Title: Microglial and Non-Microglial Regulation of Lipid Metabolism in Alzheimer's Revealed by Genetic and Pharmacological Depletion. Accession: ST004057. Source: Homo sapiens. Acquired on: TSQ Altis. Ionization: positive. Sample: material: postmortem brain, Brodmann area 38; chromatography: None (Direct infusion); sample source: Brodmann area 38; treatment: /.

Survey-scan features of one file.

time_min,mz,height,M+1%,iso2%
0.79,260.1,4.3e5,-,-
0.79,206.0,4.1e5,-,-
0.79,390.2,3.9e5,-,-
0.79,561.4,3.9e5,-,-
0.79,594.3,3.7e5,-,-
0.79,345.1,3.4e5,-,-
0.80,297.1,2.7e6,23,-
0.80,385.2,9.0e5,40,-
0.80,249.1,8.5e5,-,-
0.80,568.3,7.8e5,-,-
0.80,401.2,6.1e5,-,-
0.80,474.4,4.4e5,-,-
0.80,424.2,3.6e5,-,-
0.80,494.3,3.3e5,-,-
0.82,317.1,1.7e6,15,-
0.82,449.2,1.2e6,34,-
0.82,241.0,1.1e6,-,-
0.82,359.2,7.9e5,-,-
0.82,545.3,6.1e5,49,-
0.82,512.3,5.6e5,46,-
0.82,415.2,4.3e5,-,-
0.82,448.3,3.5e5,-,-
0.83,335.2,2.5e6,16,-
0.83,275.1,1.9e6,9,-
0.83,407.3,1.1e6,-,-
0.83,274.1,1.1e6,-,-
0.83,408.2,8.6e5,-,-
0.83,460.2,7.2e5,24,-
0.83,459.3,6.8e5,-,-
0.83,409.2,6.1e5,-,-
0.83,551.6,5.5e5,-,-
0.83,504.3,5.1e5,-,-
0.83,593.4,4.2e5,-,-
0.83,552.4,3.6e5,-,-
0.84,309.1,2.2e6,10,-
0.84,242.1,1.2e6,-,-
0.84,446.3,1.1e6,45,-
0.84,391.2,1.1e6,-,-
0.84,215.0,9.9e5,-,-
0.84,517.3,9.9e5,-,-
0.84,518.2,7.1e5,51,-
0.84,392.1,6.5e5,-,-
0.84,325.1,4.4e5,-,-
0.84,308.2,4.3e5,-,-
0.84,393.2,4.1e5,-,-
0.84,353.2,3.9e5,-,-
0.84,427.2,3.4e5,-,-
0.86,297.1,2.7e6,-,-
0.86,465.2,7.4e5,34,-
0.86,420.2,7.0e5,-,-
0.86,419.3,7.0e5,-,-
0.86,399.2,6.9e5,-,-
0.86,355.1,5.5e5,-,-
0.86,516.2,5.1e5,-,-
0.86,296.2,5.1e5,-,-
0.86,468.1,4.8e5,35,-
0.86,571.3,4.5e5,-,-
0.86,400.2,4.5e5,-,-
0.87,223.1,1.9e6,17,22
0.87,340.3,1.2e6,-,-
0.87,583.3,8.2e5,57,-
0.87,582.4,8.1e5,-,-
0.87,341.1,8.0e5,-,-
0.87,515.3,4.0e5,-,-
0.87,255.0,3.8e5,-,-
0.88,313.1,2.0e6,18,-
0.88,405.2,8.0e5,-,-
0.88,404.2,8.0e5,-,-
0.88,504.2,8.0e5,-,-
0.88,335.1,8.0e5,-,-
0.88,503.4,6.6e5,-,-
0.88,395.2,5.7e5,38,-
0.88,331.1,5.4e5,-,-
0.88,312.3,5.4e5,-,-
0.88,228.1,5.0e5,-,-
0.88,553.2,4.1e5,-,-
0.90,237.0,1.8e6,8,-
0.90,427.3,1.3e6,36,-
0.90,538.4,8.4e5,-,-
0.90,293.1,8.4e5,-,-
0.90,318.1,6.3e5,-,-
0.90,243.0,6.3e5,-,-
0.90,317.2,5.3e5,-,-
0.90,236.1,5.3e5,-,-
0.90,364.2,4.7e5,-,-
0.90,292.1,4.5e5,-,-
0.90,319.1,4.4e5,-,-
0.90,562.3,4.3e5,-,-
0.90,457.3,3.3e5,-,-
0.91,333.2,1.5e6,21,-
0.91,309.2,1.2e6,22,-
0.91,483.1,7.5e5,48,22
0.91,202.0,6.6e5,-,-
0.91,547.4,5.7e5,-,-
0.91,407.3,4.9e5,-,-
0.91,287.2,3.7e5,-,-
0.91,403.4,3.5e5,-,-
0.91,288.1,3.3e5,-,-
0.92,379.2,1.3e6,15,-
0.92,307.1,7.2e5,-,-
